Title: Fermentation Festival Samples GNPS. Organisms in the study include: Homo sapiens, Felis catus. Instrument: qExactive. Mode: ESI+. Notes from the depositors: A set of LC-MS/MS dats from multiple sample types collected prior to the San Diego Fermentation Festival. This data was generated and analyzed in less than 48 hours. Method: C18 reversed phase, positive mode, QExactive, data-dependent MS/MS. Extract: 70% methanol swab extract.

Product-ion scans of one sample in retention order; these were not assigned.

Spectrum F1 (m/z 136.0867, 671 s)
data <- data.frame(mz = c(107.0606, 109.0108, 109.0763, 119.0601, 121.0637, 121.1013, 136.0867),
  intensity = c(1, 3, 31, 7, 1, 1, 100))

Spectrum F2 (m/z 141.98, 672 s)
data <- data.frame(mz = c(100.0508, 100.0874, 100.9570, 101.0349, 101.0713, 112.0873, 113.9639, 118.9674, 124.0502, 125.0712, 125.1071, 131.9742, 141.9833),
  intensity = c(85, 12, 14, 1, 5, 2, 19, 100, 1, 2, 7, 6, 2))

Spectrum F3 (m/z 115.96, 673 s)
data <- data.frame(mz = c(115.9644, 116.0706, 116.1068, 116.1436),
  intensity = c(24, 5, 28, 100))

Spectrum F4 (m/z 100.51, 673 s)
data <- data.frame(mz = c(100.0395, 100.0509, 100.0760, 100.1126),
  intensity = c(3, 10, 100, 4))

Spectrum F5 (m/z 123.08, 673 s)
data <- data.frame(mz = c(123.0664, 123.0793, 123.0917, 123.1167),
  intensity = c(17, 100, 60, 4))

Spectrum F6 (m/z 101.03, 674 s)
data <- data.frame(mz = c(101.0348, 101.0712, 101.0791, 101.1077),
  intensity = c(68, 100, 20, 27))

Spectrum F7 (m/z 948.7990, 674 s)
data <- data.frame(mz = c(197.0115, 213.0056, 214.9855, 229.0009, 240.9833, 247.0118, 254.9620, 256.9787, 281.1058, 283.0859, 325.0775, 435.2760, 601.4835, 769.6735),
  intensity = c(18, 27, 40, 100, 18, 21, 25, 16, 26, 15, 28, 18, 75, 82))

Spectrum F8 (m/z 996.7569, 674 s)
data <- data.frame(mz = c(147.1197, 213.0062, 214.9857, 229.0009, 254.9633, 254.9984, 268.9774, 281.1042, 293.1407, 325.0762, 339.0926, 409.1730, 433.2979, 601.4843),
  intensity = c(46, 30, 30, 100, 30, 27, 25, 34, 33, 47, 30, 33, 73, 78))

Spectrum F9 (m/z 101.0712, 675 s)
data <- data.frame(mz = c(101.0348, 101.0712, 101.0792, 101.1076),
  intensity = c(68, 100, 17, 24))

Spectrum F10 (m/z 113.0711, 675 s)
data <- data.frame(mz = c(113.0598, 113.0712, 113.0836, 113.0903, 113.1074),
  intensity = c(17, 66, 17, 95, 100))

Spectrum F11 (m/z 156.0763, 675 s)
data <- data.frame(mz = c(106.9645, 110.0714, 114.0662, 114.9587, 115.0504, 139.0737, 156.0795),
  intensity = c(1, 100, 14, 1, 2, 19, 9))

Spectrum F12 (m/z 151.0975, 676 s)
data <- data.frame(mz = c(107.0604, 107.0857, 109.0648, 109.0760, 109.1012, 110.0715, 111.0792, 123.0804, 124.0869, 134.0711, 151.0976),
  intensity = c(1, 4, 3, 7, 2, 45, 70, 1, 12, 9, 100))
